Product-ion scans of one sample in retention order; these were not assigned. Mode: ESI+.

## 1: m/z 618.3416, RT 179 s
+++ above 30% of base peak:
88.1135
++ 10-30%:
531.2723

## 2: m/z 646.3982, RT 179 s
+++ above 30% of base peak:
646.3982
++ 10-30%:
102.1282
+ below 10%:
88.1109,116.1095,184.0720,229.0113,256.2976,435.1705,437.1883,461.3050,505.3730,545.2770,583.3632,614.4261

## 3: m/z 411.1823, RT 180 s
+++ above 30% of base peak:
88.1119,133.0647,329.2430
++ 10-30%:
310.1735,324.1855,350.9152,353.3107,376.2850,394.3349
+ below 10%:
129.0482,215.0992

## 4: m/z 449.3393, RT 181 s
+++ above 30% of base peak:
59.0632,449.3394
+ below 10%:
363.2096,403.3547

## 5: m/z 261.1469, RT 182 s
+++ above 30% of base peak:
98.9764,99.9782,141.0044,160.0027,160.0343
++ 10-30%:
114.0675,140.9563,149.0936,158.9986,174.1127,201.0599,201.0686,219.0944,244.1805

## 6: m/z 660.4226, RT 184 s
+++ above 30% of base peak:
660.4227
++ 10-30%:
88.1131
+ below 10%:
161.1307,184.0711,316.1860,387.2369,455.3744,483.3602,573.3200,600.4243,616.1725,625.4456,625.4734,643.4848

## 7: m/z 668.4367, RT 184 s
+++ above 30% of base peak:
608.4990,668.4426
++ 10-30%:
309.2093,323.2271,324.2283
+ below 10%:
59.0634,310.2135,369.3602,370.3587,384.2449,607.4846,608.3233,651.3195,651.4350

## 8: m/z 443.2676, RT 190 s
+++ above 30% of base peak:
323.2264
++ 10-30%:
309.2090,383.2473

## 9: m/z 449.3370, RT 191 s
+++ above 30% of base peak:
59.0632,367.2830,449.3392
++ 10-30%:
389.2628
+ below 10%:
104.9930,315.2274,414.3254,432.3491

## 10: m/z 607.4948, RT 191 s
+++ above 30% of base peak:
323.2262,607.4930

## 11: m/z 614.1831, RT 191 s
+++ above 30% of base peak:
281.2483,614.1816
++ 10-30%:
263.2370,299.2598,317.2680,561.4830,579.4976,597.5074
+ below 10%:
245.2279,329.2426,330.2408,554.2595,555.1581,555.1782

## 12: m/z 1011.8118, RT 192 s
+++ above 30% of base peak:
667.5164,1011.8106
++ 10-30%:
727.5345
+ below 10%:
951.7910

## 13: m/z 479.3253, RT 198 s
+++ above 30% of base peak:
88.1138
++ 10-30%:
89.1170
+ below 10%:
479.3259

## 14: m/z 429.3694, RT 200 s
+++ above 30% of base peak:
59.0628,429.3654
++ 10-30%:
88.1143,165.0900,394.3681,412.3685
+ below 10%:
89.1172

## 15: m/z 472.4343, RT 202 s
+++ above 30% of base peak:
102.1280,413.2663,414.2750,472.4335
+ below 10%:
315.1734,419.3821,437.3875

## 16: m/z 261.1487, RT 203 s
+++ above 30% of base peak:
98.9770,99.9790,140.0015,141.0070,158.9957,159.9998
++ 10-30%:
54.9847,160.0304,160.0384,201.0211,201.0632,201.0733
+ below 10%:
100.9548,159.0273

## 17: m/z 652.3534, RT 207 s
+++ above 30% of base peak:
652.3519
++ 10-30%:
88.1130
+ below 10%:
250.1812,261.1078,262.1148,413.2617,589.3741,590.4146,592.3040,617.1887,634.3616,635.2720,635.3289,635.3622

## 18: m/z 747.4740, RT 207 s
+++ above 30% of base peak:
506.1917,562.2554,618.3161,674.3792,747.4702
++ 10-30%:
276.0965,730.4482
+ below 10%:
177.0899,294.1044,382.1385,400.1460,438.2010,600.3006

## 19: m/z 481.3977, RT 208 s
+++ above 30% of base peak:
88.1119,481.4008
++ 10-30%:
89.1142,413.2624,464.3849
+ below 10%:
59.0625,88.0782,89.1223,361.2531,377.2347,421.2447,423.2778,446.3839,464.4185

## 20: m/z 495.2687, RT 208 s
+++ above 30% of base peak:
413.2671,495.2705
+ below 10%:
301.1393

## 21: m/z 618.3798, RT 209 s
+++ above 30% of base peak:
618.3764
++ 10-30%:
88.1133
+ below 10%:
531.2845,559.1685

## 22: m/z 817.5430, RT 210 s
+++ above 30% of base peak:
184.0738,799.5034,799.5709
++ 10-30%:
88.1129,185.0783,413.2645,415.2764,427.3029,713.3488,781.5590,800.3416
+ below 10%:
363.1656,427.3996,497.2886

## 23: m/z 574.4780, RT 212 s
+++ above 30% of base peak:
557.4578,574.4731
++ 10-30%:
277.2167,279.2328,539.4444
+ below 10%:
473.3613,521.4327

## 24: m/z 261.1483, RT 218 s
+++ above 30% of base peak:
98.9759
++ 10-30%:
139.9998,141.0035,158.9836,158.9968,159.0300,159.9990,200.9583
+ below 10%:
99.9774,99.9828,102.1258,159.0421,160.0439,200.0210

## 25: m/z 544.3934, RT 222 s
+++ above 30% of base peak:
544.3931
++ 10-30%:
88.1124
+ below 10%:
154.1001,369.3507,413.2603,485.2702,509.3402,509.4330,526.1505,526.3577,527.3603,527.3879

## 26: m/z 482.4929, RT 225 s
+++ above 30% of base peak:
88.1129,283.1776,482.4913
++ 10-30%:
133.0880,328.2925,465.3020
+ below 10%:
89.0585,89.1168,139.1142,414.2735,429.3702,441.2843,447.4176,465.3663

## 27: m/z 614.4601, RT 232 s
+++ above 30% of base peak:
614.4645
++ 10-30%:
177.0902
+ below 10%:
133.0640,224.1718,279.2299,281.2308,281.2511,299.2680,317.2693,415.2297,415.2529,555.1669,597.3734,597.5058

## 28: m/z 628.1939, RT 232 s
+++ above 30% of base peak:
355.0700,371.1010,628.1931
++ 10-30%:
223.0636,266.9989,281.0510,341.0178,429.0887,445.1208
+ below 10%:
207.0322,297.0819,593.1521,611.1688

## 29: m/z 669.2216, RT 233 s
+++ above 30% of base peak:
669.2186
++ 10-30%:
59.0635,616.1755
+ below 10%:
279.0951,279.1259,370.3456,413.2657,574.1572,609.3779,616.2089,633.1769,652.3690,652.5289

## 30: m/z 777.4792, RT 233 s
+++ above 30% of base peak:
219.1735,616.1764,648.3214,777.4742
++ 10-30%:
524.2786,704.3907,742.4444
+ below 10%:
179.1048,217.1556,468.2195,592.2599,618.1765,630.3179,686.3883

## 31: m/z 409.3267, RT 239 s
+++ above 30% of base peak:
149.0232,409.3285
++ 10-30%:
150.0265,392.2878
+ below 10%:
167.0343,168.0367,279.1566,280.1636

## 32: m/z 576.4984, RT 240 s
+++ above 30% of base peak:
279.2316,559.4698,576.4938
++ 10-30%:
541.4606
+ below 10%:
447.3441,523.4524

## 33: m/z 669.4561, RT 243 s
+++ above 30% of base peak:
219.1753
++ 10-30%:
596.3634
+ below 10%:
59.0626,279.0934,413.2658,606.4332,616.1756,652.3795

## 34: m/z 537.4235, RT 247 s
+++ above 30% of base peak:
537.4235
++ 10-30%:
59.0637
+ below 10%:
88.1127,147.0876,385.2876,386.2822,403.3100,442.0972,477.3076,477.3299

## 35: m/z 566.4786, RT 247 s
+++ above 30% of base peak:
369.3509
++ 10-30%:
88.1137

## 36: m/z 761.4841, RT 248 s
+++ above 30% of base peak:
219.1739,761.4857
++ 10-30%:
744.4598
+ below 10%:
179.1061,688.4010

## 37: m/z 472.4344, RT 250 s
+++ above 30% of base peak:
102.1277,352.2631,413.2656,414.2680,472.4348
++ 10-30%:
351.2560,412.2847,437.4033,455.3166
+ below 10%:
297.1866,301.1436,353.2439,409.4030,455.4049

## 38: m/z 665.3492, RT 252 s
+++ above 30% of base peak:
665.3468
++ 10-30%:
119.0856,133.0651,237.1629,411.1824
+ below 10%:
235.1467,243.1001,279.1176,307.1217,429.1880,441.1870,531.2769,545.2505,603.4270

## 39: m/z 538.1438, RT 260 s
+++ above 30% of base peak:
207.0324,223.0639,281.0511,521.1160,538.1497
++ 10-30%:
299.0611
+ below 10%:
190.9987,297.0828,503.1142

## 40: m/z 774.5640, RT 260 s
+++ above 30% of base peak:
756.5511,774.5592
++ 10-30%:
184.0722

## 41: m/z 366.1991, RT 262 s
+++ above 30% of base peak:
88.1135,279.0948,366.2014
++ 10-30%:
201.0454
+ below 10%:
223.1109,282.1809,283.1629,331.2503

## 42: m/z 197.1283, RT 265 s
+++ above 30% of base peak:
113.0356,155.0826,197.1309
++ 10-30%:
114.9551,155.1161,155.9858
+ below 10%:
114.0994,141.0836,141.0942

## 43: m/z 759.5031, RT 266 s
+++ above 30% of base peak:
219.1737,759.5035
++ 10-30%:
742.4694
+ below 10%:
177.1272,184.0720

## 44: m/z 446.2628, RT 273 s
+++ above 30% of base peak:
109.1026,165.0876,393.3733,411.3794,428.2516,429.3684,429.3913
++ 10-30%:
127.1105,178.9995,297.0900,363.2248,411.3414,428.3829,446.2676

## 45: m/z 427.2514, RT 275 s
+++ above 30% of base peak:
427.2515
++ 10-30%:
179.0017,247.0614
+ below 10%:
88.1144,164.9855,180.9754,194.9964,261.0768,329.1448,345.1763,347.1536,409.3578,410.4062,410.4260

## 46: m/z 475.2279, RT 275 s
+++ above 30% of base peak:
418.1620,419.1656,475.2279
++ 10-30%:
417.1616
+ below 10%:
147.0205,148.0232,335.1803,362.0981,363.1010

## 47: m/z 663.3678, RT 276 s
+++ above 30% of base peak:
184.0717,185.0753,663.3690
++ 10-30%:
186.0739,562.3983,621.3153,646.5548
+ below 10%:
335.1814,509.1955,605.3183,645.5306

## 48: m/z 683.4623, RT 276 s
+++ above 30% of base peak:
623.3152
++ 10-30%:
510.1895,511.1896,567.2504,622.3145
+ below 10%:
500.4424,566.2540,621.3098,624.4346

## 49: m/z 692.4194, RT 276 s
+++ above 30% of base peak:
692.4147
++ 10-30%:
88.1118,184.0740,632.1739
+ below 10%:
369.3384,371.3484,595.2434,621.3146,627.2956,632.1599,675.1771

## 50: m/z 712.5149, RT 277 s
+++ above 30% of base peak:
88.1119,712.5135
++ 10-30%:
621.3073,694.3707
+ below 10%:
89.1200,90.1166,184.0737,565.2358,571.4151,571.4573,627.4211,643.2924,644.2817,694.4010

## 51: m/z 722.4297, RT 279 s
+++ above 30% of base peak:
102.1284,621.3104,722.4270
+ below 10%:
509.1846,565.2484

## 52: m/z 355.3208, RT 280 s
+++ above 30% of base peak:
337.3173,338.3432,355.3219
++ 10-30%:
267.2679,337.3013
+ below 10%:
57.0742,67.0618,97.1010,121.1004,303.3037,321.3181

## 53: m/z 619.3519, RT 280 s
+++ above 30% of base peak:
559.1590,560.1824

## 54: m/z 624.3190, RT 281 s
+++ above 30% of base peak:
624.3185
++ 10-30%:
511.1892,512.1926,568.2552
+ below 10%:
224.0571,280.1183,281.1198,336.1794,337.1822,338.1875,455.1286,456.1301,510.1863,567.2552

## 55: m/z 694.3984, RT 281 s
+++ above 30% of base peak:
694.3991
++ 10-30%:
74.0985,579.5351
+ below 10%:
184.0740,509.1806,621.3096,659.4518

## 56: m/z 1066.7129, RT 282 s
+++ above 30% of base peak:
429.3719,1049.6711,1066.6989
++ 10-30%:
165.0901
+ below 10%:
446.4005

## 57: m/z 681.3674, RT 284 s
+++ above 30% of base peak:
509.1862,565.2491,621.3102
++ 10-30%:
681.3754
+ below 10%:
271.2068,279.1156,335.1784,453.1241

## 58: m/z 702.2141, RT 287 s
+++ above 30% of base peak:
355.0702,371.1015,429.0889,445.1202,702.2121
++ 10-30%:
184.0732,223.0637,281.0513,341.0180,644.2961,667.1749
+ below 10%:
266.9993,297.0825,643.2917

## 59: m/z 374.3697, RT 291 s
+++ above 30% of base peak:
339.3258
++ 10-30%:
267.2688,357.3364

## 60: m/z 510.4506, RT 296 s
+++ above 30% of base peak:
88.1133,510.4516
++ 10-30%:
102.1316,435.4271,457.4355,475.4479,493.4113,493.4496,493.4742
+ below 10%:
191.1053,269.2437,413.2713,435.4022,469.3863

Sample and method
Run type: pooled QC
Method: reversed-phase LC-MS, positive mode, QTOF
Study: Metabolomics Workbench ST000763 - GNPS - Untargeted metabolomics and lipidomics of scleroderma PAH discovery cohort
